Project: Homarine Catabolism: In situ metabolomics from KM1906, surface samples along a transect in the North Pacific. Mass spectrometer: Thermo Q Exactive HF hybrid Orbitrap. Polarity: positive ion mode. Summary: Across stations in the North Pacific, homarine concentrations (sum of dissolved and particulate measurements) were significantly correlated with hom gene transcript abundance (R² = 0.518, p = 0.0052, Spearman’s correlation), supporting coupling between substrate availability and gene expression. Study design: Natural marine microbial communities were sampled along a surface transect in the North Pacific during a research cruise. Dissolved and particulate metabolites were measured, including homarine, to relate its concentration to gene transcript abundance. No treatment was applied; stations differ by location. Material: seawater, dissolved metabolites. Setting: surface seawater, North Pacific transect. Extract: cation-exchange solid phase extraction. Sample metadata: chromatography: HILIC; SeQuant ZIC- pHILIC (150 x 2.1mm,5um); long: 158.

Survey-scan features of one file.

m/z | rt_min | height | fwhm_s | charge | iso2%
75.100 | 19.58 | 1.2e5 | 86 | - | -
119.069 | 19.60 | 2.0e5 | 39 | - | -
62.061 | 19.62 | 3.2e5 | 48 | 1 | -
186.953 | 19.62 | 1.2e5 | 77 | - | -
75.100 | 19.66 | 1.2e5 | 36 | - | -
208.934 | 19.71 | 1.3e5 | 66 | - | -
178.986 | 19.73 | 9.3e4 | 72 | - | -
111.092 | 19.83 | 1.2e5 | 174 | - | -
139.988 | 19.85 | 9.6e4 | 72 | - | -
64.016 | 19.94 | 2.0e5 | 117 | - | -
95.050 | 20.15 | 3.4e5 | 57 | - | -
112.062 | 20.15 | 1.4e5 | 18 | - | -
86.061 | 20.18 | 1.0e5 | 326 | - | -
124.087 | 20.21 | 1.9e5 | 26 | - | -
98.072 | 20.21 | 1.8e5 | 88 | - | -
75.100 | 20.29 | 1.2e5 | 7 | - | -
62.061 | 20.43 | 3.3e5 | 12 | - | -
124.087 | 20.44 | 1.8e5 | 10 | - | -
124.087 | 20.52 | 1.9e5 | 16 | - | -
62.061 | 20.73 | 3.2e5 | 11 | - | -
119.069 | 20.73 | 2.0e5 | 34 | - | -
124.087 | 20.77 | 1.6e5 | 10 | - | -
62.061 | 20.79 | 2.9e5 | 4 | - | -
97.992 | 20.80 | 3.5e5 | 155 | - | -
96.958 | 20.80 | 1.1e5 | 162 | - | -
62.061 | 20.90 | 3.2e5 | 9 | - | -
62.061 | 20.99 | 2.9e5 | 4 | - | -
124.087 | 21.05 | 1.8e5 | 51 | - | -
97.992 | 21.08 | 3.4e5 | 33 | - | -
119.069 | 21.21 | 2.1e5 | 38 | - | -
62.061 | 21.22 | 3.3e5 | 19 | 1 | -
100.076 | 21.32 | 2.0e5 | 7 | - | -
62.061 | 21.38 | 3.1e5 | 9 | - | -
212.074 | 21.44 | 1.7e5 | 34 | 1 | -
112.062 | 21.44 | 1.6e5 | 11 | - | -
118.065 | 21.46 | 2.8e6 | 542 | 1 | -
141.000 | 21.46 | 5.4e5 | 156 | - | -
210.058 | 21.46 | 1.4e5 | 182 | - | -
86.061 | 21.46 | 9.8e4 | 64 | - | -
233.112 | 21.47 | 1.3e5 | 79 | 1 | -
236.072 | 21.47 | 9.9e4 | 100 | - | -
61.040 | 21.49 | 6.2e5 | 201 | - | -
97.992 | 21.52 | 3.3e5 | 20 | - | -
114.092 | 21.55 | 6.2e5 | 885 | - | -
62.061 | 21.64 | 3.2e5 | 15 | - | -
144.927 | 21.71 | 2.0e5 | 131 | - | -
97.992 | 21.81 | 3.2e5 | 6 | - | -
75.056 | 21.88 | 4.1e5 | 660 | - | -
75.100 | 21.88 | 1.2e5 | 100 | - | -
